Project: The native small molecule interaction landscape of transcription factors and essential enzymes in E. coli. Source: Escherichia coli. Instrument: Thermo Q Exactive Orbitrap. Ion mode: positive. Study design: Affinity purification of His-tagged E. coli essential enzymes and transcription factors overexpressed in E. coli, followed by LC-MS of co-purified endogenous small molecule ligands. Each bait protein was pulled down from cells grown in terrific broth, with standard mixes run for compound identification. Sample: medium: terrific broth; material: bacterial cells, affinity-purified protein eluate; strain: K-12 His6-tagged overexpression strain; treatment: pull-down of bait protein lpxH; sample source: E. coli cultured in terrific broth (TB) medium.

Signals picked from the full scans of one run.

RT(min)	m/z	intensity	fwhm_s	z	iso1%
8.58	118.158	1.7e6	9	-	-
8.58	301.214	7.9e5	23	-	-
8.58	405.277	3.6e5	24	-	-
8.60	223.254	7.1e5	21	-	-
8.62	317.210	6.4e5	41	-	-
8.62	298.346	5.5e5	24	-	-
8.62	121.130	2.0e5	8	-	-
8.68	732.560	4.9e5	7	-	-
8.68	820.612	2.3e5	7	-	-
8.70	285.289	8.0e5	8	-	-
8.70	688.534	5.4e5	10	1	35
8.70	704.529	5.0e5	8	-	-
8.70	748.554	3.4e5	7	-	-
8.72	118.088	1.9e6	13	-	-
8.72	644.508	4.5e5	6	-	-
8.74	164.143	3.0e5	26	-	-
8.75	172.133	2.7e5	21	-	-
8.77	121.130	2.1e5	8	-	-
8.79	807.620	4.8e5	14	-	-
8.79	118.094	3.9e5	19	-	-
8.79	791.625	3.8e5	32	-	-
8.83	955.730	2.8e6	5	1	59
8.83	822.620	8.4e5	3	-	-
8.83	838.614	3.9e5	5	-	-
8.83	924.735	3.8e5	19	-	-
8.83	118.225	2.8e5	17	-	-
8.83	307.258	2.8e5	24	-	-
8.85	118.156	2.2e6	12	-	-
8.85	235.332	1.5e6	28	-	-
8.85	269.186	5.0e5	34	-	-
8.85	166.086	3.4e5	36	-	-
8.85	1377.091	2.5e5	20	-	-
8.87	738.424	3.2e6	5	1	43
8.87	754.419	2.0e6	5	-	-
8.87	518.311	2.4e5	17	-	-
8.89	562.432	6.8e5	66	-	-
8.89	534.400	5.6e5	33	-	-
8.89	178.158	4.6e5	22	-	-
8.89	118.259	3.2e5	72	-	-
8.91	235.140	1.3e6	51	-	-
8.91	516.316	5.1e5	23	-	-
8.93	118.088	1.8e6	21	-	-
8.97	249.253	2.7e5	19	-	-
8.99	969.746	1.7e6	5	1	60
8.99	836.636	3.9e5	5	-	-
8.99	118.020	3.5e5	48	-	-
9.04	118.157	1.8e6	10	-	-
9.08	983.761	2.2e6	5	1	54
9.08	405.277	2.3e5	8	-	-
9.10	121.130	2.3e5	16	-	-
9.18	199.217	2.0e5	6	-	-
9.20	1377.093	1.9e5	12	-	-
9.24	156.078	1.9e6	8	-	-
9.24	140.104	1.6e6	10	-	-
9.24	502.414	2.0e5	8	-	-
9.26	235.144	1.0e6	17	-	-
9.31	118.156	1.7e6	29	-	-
9.31	118.020	2.7e5	24	-	-
9.33	118.225	2.8e5	34	-	-
9.37	118.088	1.7e6	18	-	-
9.39	503.399	6.2e5	8	-	-
9.39	548.416	6.1e5	27	-	-
9.41	532.421	4.1e5	6	-	-
9.43	307.258	2.8e5	32	-	-
9.45	487.405	2.0e5	20	-	-
9.60	118.156	2.0e6	20	-	-
9.60	1294.904	1.9e6	15	1	93
9.60	140.104	1.4e6	7	-	-
9.60	1278.909	1.3e6	14	1	92
9.60	118.151	2.5e5	9	-	-
9.60	173.165	1.9e5	9	-	-
9.64	317.210	2.4e5	12	-	-
9.64	118.260	2.4e5	15	-	-
9.68	249.253	2.2e5	9	-	-
9.68	518.406	2.1e5	37	-	-
9.70	118.088	1.7e6	30	-	-
9.72	425.376	1.5e5	12	-	-
9.78	313.320	1.2e6	12	1	32
9.80	118.090	1.1e6	6	-	-
9.80	118.149	3.7e5	8	-	-
9.80	560.452	2.1e5	9	-	-
9.80	563.433	1.4e5	9	-	-
9.82	156.078	2.9e6	7	-	-
9.82	140.104	2.3e6	7	-	-
9.82	257.219	6.4e5	5	-	-
9.84	764.573	2.0e5	6	-	-
9.87	240.222	2.7e5	44	-	-
9.97	140.104	1.2e6	5	-	-
